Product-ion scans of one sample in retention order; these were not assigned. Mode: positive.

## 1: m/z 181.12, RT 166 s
MZ & RelativeIntensity \\
163.0597 & 100 \\
149.0965 & 79 \\
121.1178 & 37 \\
153.1129 & 28 \\
139.0337 & 24 \\
135.1229 & 21 \\
125.1291 & 10 \\
107.1219 & 9 \\
123.1551 & 9 \\
111.0212 & 5 \\
145.1224 & 4 \\

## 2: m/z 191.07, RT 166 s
MZ & RelativeIntensity \\
173.0017 & 100 \\
147.0795 & 46 \\
163.0991 & 35 \\
131.1343 & 20 \\
159.1703 & 17 \\
149.1567 & 17 \\
135.1555 & 9 \\
145.1170 & 8 \\
111.0238 & 5 \\
176.1193 & 5 \\

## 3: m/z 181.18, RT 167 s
MZ & RelativeIntensity \\
163.0594 & 100 \\
149.0753 & 76 \\
121.0860 & 45 \\
135.1599 & 31 \\
153.1597 & 30 \\
139.1154 & 24 \\
125.0528 & 11 \\
123.1035 & 11 \\
107.0899 & 10 \\
137.1413 & 8 \\
165.9715 & 6 \\
164.1452 & 5 \\
111.0434 & 5 \\
93.1032 & 4 \\

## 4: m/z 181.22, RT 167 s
MZ & RelativeIntensity \\
163.0892 & 100 \\
149.0895 & 79 \\
121.0674 & 38 \\
153.0710 & 28 \\
135.0837 & 22 \\
139.0546 & 20 \\
123.0934 & 8 \\
125.1405 & 7 \\
137.1228 & 6 \\
164.1175 & 5 \\
145.1734 & 4 \\

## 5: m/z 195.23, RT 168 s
MZ & RelativeIntensity \\
163.0709 & 100 \\
177.1443 & 93 \\
135.0430 & 69 \\
167.1014 & 54 \\
149.1249 & 24 \\
151.1608 & 17 \\
137.1378 & 16 \\
121.1238 & 14 \\
139.1423 & 14 \\
107.1040 & 11 \\
178.1548 & 9 \\
180.1752 & 8 \\
125.0887 & 7 \\
165.2129 & 5 \\
123.1176 & 5 \\
109.0718 & 4 \\
181.1254 & 4 \\
138.1545 & 4 \\

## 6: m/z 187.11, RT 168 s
MZ & RelativeIntensity \\
159.0627 & 100 \\
155.1084 & 89 \\
169.1095 & 44 \\
145.1875 & 40 \\
172.1550 & 22 \\
127.1014 & 19 \\
131.1081 & 15 \\
170.1756 & 15 \\
117.0275 & 7 \\
141.1426 & 7 \\
143.1290 & 7 \\
151.1007 & 6 \\
103.1320 & 4 \\
154.0070 & 4 \\
129.0168 & 4 \\

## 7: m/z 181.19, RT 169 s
MZ & RelativeIntensity \\
163.0751 & 100 \\
149.1092 & 78 \\
121.0752 & 49 \\
153.1562 & 26 \\
135.1154 & 24 \\
139.1488 & 23 \\
123.0412 & 9 \\
125.0628 & 9 \\
137.1347 & 8 \\
164.1714 & 8 \\
107.0183 & 8 \\
111.0518 & 7 \\
93.0372 & 5 \\
109.1013 & 5 \\
145.1514 & 5 \\
166.1387 & 5 \\

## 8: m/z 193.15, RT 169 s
MZ & RelativeIntensity \\
175.0674 & 100 \\
161.0832 & 66 \\
165.1715 & 51 \\
133.0432 & 46 \\
148.9582 & 38 \\
151.1296 & 29 \\
137.0868 & 24 \\
147.1323 & 19 \\
131.1460 & 15 \\
178.1067 & 14 \\
119.0993 & 10 \\
135.1354 & 7 \\
125.1541 & 6 \\
176.0953 & 5 \\
149.9951 & 4 \\
163.1558 & 4 \\

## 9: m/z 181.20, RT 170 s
MZ & RelativeIntensity \\
163.1285 & 100 \\
149.0170 & 76 \\
121.0339 & 34 \\
153.1684 & 27 \\
139.0449 & 25 \\
135.1551 & 22 \\
123.0803 & 11 \\
125.0613 & 10 \\
107.1149 & 7 \\
164.1680 & 6 \\
145.1291 & 6 \\
137.1408 & 5 \\
111.0530 & 5 \\
94.9978 & 5 \\
166.1810 & 4 \\

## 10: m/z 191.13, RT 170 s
MZ & RelativeIntensity \\
173.0038 & 100 \\
147.0607 & 45 \\
163.0804 & 31 \\
159.0179 & 24 \\
149.1721 & 14 \\
131.1184 & 14 \\
145.0913 & 12 \\
135.0163 & 11 \\
121.0790 & 6 \\

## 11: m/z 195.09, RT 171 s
MZ & RelativeIntensity \\
177.1930 & 100 \\
163.1588 & 61 \\
135.1440 & 54 \\
153.0652 & 33 \\
167.1167 & 33 \\
149.1477 & 15 \\
151.0921 & 11 \\
178.2254 & 11 \\
121.0877 & 10 \\
139.1548 & 10 \\
137.1581 & 9 \\
180.0638 & 7 \\
107.1019 & 7 \\
152.1078 & 5 \\
159.1497 & 5 \\
176.2141 & 4 \\

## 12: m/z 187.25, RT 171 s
MZ & RelativeIntensity \\
159.0642 & 100 \\
155.0110 & 67 \\
169.0645 & 42 \\
145.0176 & 41 \\
172.0853 & 21 \\
127.0919 & 14 \\
131.1193 & 13 \\
170.1516 & 10 \\
117.1257 & 7 \\
141.0800 & 7 \\
143.1616 & 6 \\
160.0899 & 6 \\
104.9184 & 5 \\

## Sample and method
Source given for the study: uncultured eukaryote
Instrument: LTQ XL
Study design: Solid-phase extracts of marine dissolved organic matter from seawater collected at a pier were analysed by mass spectrometry. The runs are test injections of the extracts plus a methanol blank, with no experimental comparison.
Preparation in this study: Seawater dissolved organic matter extracted on PPL resin, eluted with methanol; LTQ XL mass spectrometry.
Sample: material: marine dissolved organic matter from seawater; setting: pier seawater; extract: PPL resin solid-phase extraction, methanol eluate; method: LTQ XL
Title: SIO Pierwater Marine DOM extract by PPL Resin
